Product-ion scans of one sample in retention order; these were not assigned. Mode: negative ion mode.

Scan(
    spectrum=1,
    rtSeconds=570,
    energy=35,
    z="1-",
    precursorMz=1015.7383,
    peakList=[(101.0239,2),(108.0842,3),(367.3547,4),(456.9952,3),(484.2838,3),(648.6278,6),(792.6666,3),(972.7306,100)]
)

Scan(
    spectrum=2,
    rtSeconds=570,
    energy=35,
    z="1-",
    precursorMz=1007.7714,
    peakList=[(104.9692,72),(107.9201,64),(147.0303,66),(288.8864,94),(327.3393,100),(341.2867,88),(399.9374,82)]
)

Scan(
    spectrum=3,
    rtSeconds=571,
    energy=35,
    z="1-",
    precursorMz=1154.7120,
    peakList=[(112.9849,24),(114.0773,18),(114.9711,20),(121.0314,20),(132.9555,20),(136.1300,19),(189.1369,22),(248.2230,26),(268.1607,26),(335.8238,34),(351.2245,27),(521.1162,32),(571.6792,29),(902.5520,31),(972.7328,100),(1115.1350,31)]
)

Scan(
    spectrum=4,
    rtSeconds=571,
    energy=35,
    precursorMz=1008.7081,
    peakList=[(104.9891,7),(111.9385,7),(138.8854,10),(329.2703,11),(340.7220,12),(493.5758,12),(534.6207,11),(614.2656,12),(658.6586,13),(972.7302,45),(1008.7080,100)]
)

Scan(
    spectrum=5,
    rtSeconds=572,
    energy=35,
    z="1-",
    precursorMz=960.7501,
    peakList=[(104.8774,37),(116.1441,36),(126.0793,47),(153.9808,40),(181.0594,43),(211.2198,48),(375.9883,59),(478.2614,64),(613.3618,55),(806.9672,60),(960.7394,100)]
)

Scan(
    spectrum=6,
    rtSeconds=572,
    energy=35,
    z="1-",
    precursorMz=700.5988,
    peakList=[(257.8712,11),(275.9323,11),(280.0101,11),(447.1437,14),(509.3090,12),(522.3449,25),(547.8030,12),(700.6041,100)]
)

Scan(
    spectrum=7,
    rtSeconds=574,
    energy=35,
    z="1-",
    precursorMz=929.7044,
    peakList=[(114.0288,57),(266.3262,74),(374.2523,99),(405.6933,85),(468.7266,88),(503.6116,84),(505.1176,100)]
)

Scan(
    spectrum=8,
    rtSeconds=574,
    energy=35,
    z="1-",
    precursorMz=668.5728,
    peakList=[(99.9948,73),(124.8568,87),(212.0020,83),(215.2511,91),(215.2626,85),(226.2475,80),(329.0955,100),(454.3965,80),(471.4371,93),(575.0441,96),(638.3043,95)]
)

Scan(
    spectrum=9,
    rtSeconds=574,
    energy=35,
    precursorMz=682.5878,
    peakList=[(130.1226,37),(210.1302,43),(218.9355,37),(220.1492,46),(632.3228,45),(636.5903,100)]
)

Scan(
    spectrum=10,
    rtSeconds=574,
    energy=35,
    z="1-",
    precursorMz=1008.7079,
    peakList=[(101.9553,11),(133.8750,14),(151.1366,16),(344.1267,18),(493.8106,17),(516.7825,19),(972.7355,43),(1008.7095,100)]
)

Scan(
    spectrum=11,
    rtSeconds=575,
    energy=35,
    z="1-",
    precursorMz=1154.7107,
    peakList=[(112.9848,58),(133.8959,48),(176.2175,62),(288.1978,64),(409.8935,70),(571.4650,65),(679.0527,63),(945.3311,69),(972.7346,100),(1007.1277,74)]
)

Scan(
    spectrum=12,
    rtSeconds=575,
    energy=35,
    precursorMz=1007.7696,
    peakList=[(101.0952,35),(142.8979,46),(145.8768,52),(149.8330,47),(154.1256,54),(154.2010,59),(315.1176,83),(351.9564,62),(393.9511,71),(462.1487,62),(616.9473,71),(633.1660,73),(943.7817,100)]
)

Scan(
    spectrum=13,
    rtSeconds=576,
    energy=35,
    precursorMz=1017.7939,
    peakList=[(107.0349,54),(114.0753,58),(120.0426,59),(167.9944,73),(283.1833,87),(295.3098,88),(316.7923,84),(477.1242,87),(544.3209,100)]
)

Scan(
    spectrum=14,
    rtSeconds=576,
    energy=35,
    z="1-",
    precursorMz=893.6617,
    peakList=[(106.0019,63),(110.9964,60),(111.1279,63),(138.0297,82),(186.9635,92),(585.8356,88),(612.9700,100)]
)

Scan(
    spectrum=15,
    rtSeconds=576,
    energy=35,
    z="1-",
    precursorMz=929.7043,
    peakList=[(101.0586,41),(101.1131,47),(104.9921,63),(121.8755,61),(123.0788,52),(126.0184,44),(126.1179,52),(160.1700,68),(186.0361,59),(194.8490,68),(210.0381,79),(211.0635,100),(255.7223,75),(379.1855,76),(429.9630,93),(471.5663,70),(825.2259,78),(872.0007,98)]
)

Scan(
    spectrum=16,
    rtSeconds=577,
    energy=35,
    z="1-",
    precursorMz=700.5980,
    peakList=[(133.0585,58),(211.8949,73),(216.0450,71),(230.9464,71),(267.7238,68),(430.2922,68),(473.8404,61),(522.3447,100),(626.7849,60),(639.8504,81)]
)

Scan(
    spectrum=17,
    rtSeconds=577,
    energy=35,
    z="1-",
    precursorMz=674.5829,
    peakList=[(80.0609,78),(95.1021,80),(104.9351,100),(121.8872,100),(174.8360,75),(248.0961,85),(316.3220,90),(318.3345,90),(323.3970,84),(476.6895,82),(531.0820,90),(609.1929,81),(612.8177,100)]
)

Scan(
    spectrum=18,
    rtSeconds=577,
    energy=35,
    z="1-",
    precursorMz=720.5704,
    peakList=[(112.9857,93),(131.9122,13),(288.1957,28),(306.2084,36),(429.7398,14),(498.4033,11),(520.2313,13),(628.5251,43),(639.4959,16),(674.5592,100)]
)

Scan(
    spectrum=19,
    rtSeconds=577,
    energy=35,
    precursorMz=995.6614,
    peakList=[(108.9586,11),(112.9848,81),(168.0421,19),(168.2041,17),(180.9718,29),(194.8513,16),(268.0606,21),(503.1763,21),(521.1808,20),(567.7132,19),(600.1422,25),(679.4491,20),(680.8004,20),(697.6476,18),(701.9879,23),(714.1233,21),(728.8214,22),(782.0795,21),(799.6662,100)]
)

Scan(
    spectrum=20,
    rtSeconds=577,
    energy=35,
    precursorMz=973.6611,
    peakList=[(99.0855,10),(109.0269,11),(124.8965,10),(151.1590,14),(153.1022,13),(164.0113,13),(166.2146,14),(458.9186,18),(646.7704,16),(777.5491,36),(795.5580,100)]
)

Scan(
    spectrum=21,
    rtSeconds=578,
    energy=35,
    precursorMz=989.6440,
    peakList=[(110.1190,5),(127.8695,6),(146.9602,57),(158.9036,6),(174.9550,100),(199.0107,7),(279.9388,11),(318.9221,8),(340.7751,8),(452.0877,9),(923.2935,8),(943.7800,13),(969.9196,11)]
)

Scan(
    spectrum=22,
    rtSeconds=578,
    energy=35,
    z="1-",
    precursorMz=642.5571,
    peakList=[(196.0161,14),(226.1686,14),(282.2122,15),(403.0697,14),(463.2711,44),(464.2737,93),(505.3198,24),(506.3213,98),(553.3191,17),(596.3703,100)]
)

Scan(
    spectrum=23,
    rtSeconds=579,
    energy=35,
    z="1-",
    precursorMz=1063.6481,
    peakList=[(105.0613,6),(111.9361,7),(112.9849,100),(166.0543,8),(170.1523,11),(181.0252,8),(182.8126,8),(223.8078,9),(248.9438,11),(248.9590,24),(303.0207,8),(401.0574,11),(773.3485,12),(791.8311,11),(1061.4839,12)]
)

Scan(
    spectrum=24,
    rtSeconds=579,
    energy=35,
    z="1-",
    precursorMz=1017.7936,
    peakList=[(109.1794,3),(109.5024,3),(110.3783,4),(113.2334,4),(119.3633,4),(120.0410,4),(137.2982,5),(151.4981,5),(161.2939,5),(173.4043,100),(193.5794,6),(236.1243,6),(302.5248,6),(842.8006,6)]
)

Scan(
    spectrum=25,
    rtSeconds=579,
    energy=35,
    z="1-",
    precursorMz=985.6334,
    peakList=[(102.9562,54),(139.1384,21),(160.1136,24),(169.2121,24),(259.9174,29),(318.9120,32),(397.4827,32),(503.8243,31),(532.7461,40),(800.6697,100)]
)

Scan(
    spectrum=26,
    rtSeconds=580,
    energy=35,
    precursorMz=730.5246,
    peakList=[(172.0111,3),(257.1541,6),(261.1325,14),(350.7176,4),(375.2398,14),(394.8676,3),(447.2787,9),(462.2880,85),(471.9583,4),(480.2977,7),(481.4409,5),(489.3268,4),(552.3384,76),(554.3154,6),(558.4127,100),(560.8980,3),(594.3855,68),(612.3979,4),(670.6004,4),(684.4359,90),(730.5316,50)]
)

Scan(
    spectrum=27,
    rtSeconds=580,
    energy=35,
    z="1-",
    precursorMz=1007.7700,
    peakList=[(103.1149,45),(115.8777,43),(119.0431,52),(192.9272,77),(202.0849,63),(211.2179,67),(216.1672,84),(392.9695,80),(560.1042,100),(684.3019,96),(815.8742,75)]
)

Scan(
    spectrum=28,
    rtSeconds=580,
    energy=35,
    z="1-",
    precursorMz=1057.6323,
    peakList=[(118.9654,4),(122.9930,5),(144.9689,4),(146.9603,30),(174.9551,100),(189.2208,4),(205.2564,5),(242.9422,26),(254.7320,5),(331.9724,6),(587.4916,5),(658.3132,5),(783.4878,6),(944.4730,6)]
)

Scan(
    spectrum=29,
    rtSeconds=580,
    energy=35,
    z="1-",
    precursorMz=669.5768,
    peakList=[(105.1001,82),(158.1223,92),(307.2682,100),(332.1344,99)]
)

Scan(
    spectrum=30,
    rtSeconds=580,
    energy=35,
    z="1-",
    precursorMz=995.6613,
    peakList=[(98.9717,2),(112.9849,100),(141.8316,3),(145.9460,3),(158.8947,3),(159.0325,3),(168.0420,7),(180.9720,20),(218.8961,4),(297.7053,4),(305.1731,4),(318.2411,4),(379.6859,4),(454.5327,4),(799.6667,98),(844.7703,4),(846.8827,5),(859.6889,7),(900.9499,4)]
)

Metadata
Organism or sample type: Homo sapiens
Mass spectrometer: Obitrap ID-X Tribrid
Sample: method: HILIC, negative ESI, metabolomics; time: 2-10 days (fresh, pre-placement); decomposition stage: Fresh; clinical group: deceased body donor; material: tibial bone
Data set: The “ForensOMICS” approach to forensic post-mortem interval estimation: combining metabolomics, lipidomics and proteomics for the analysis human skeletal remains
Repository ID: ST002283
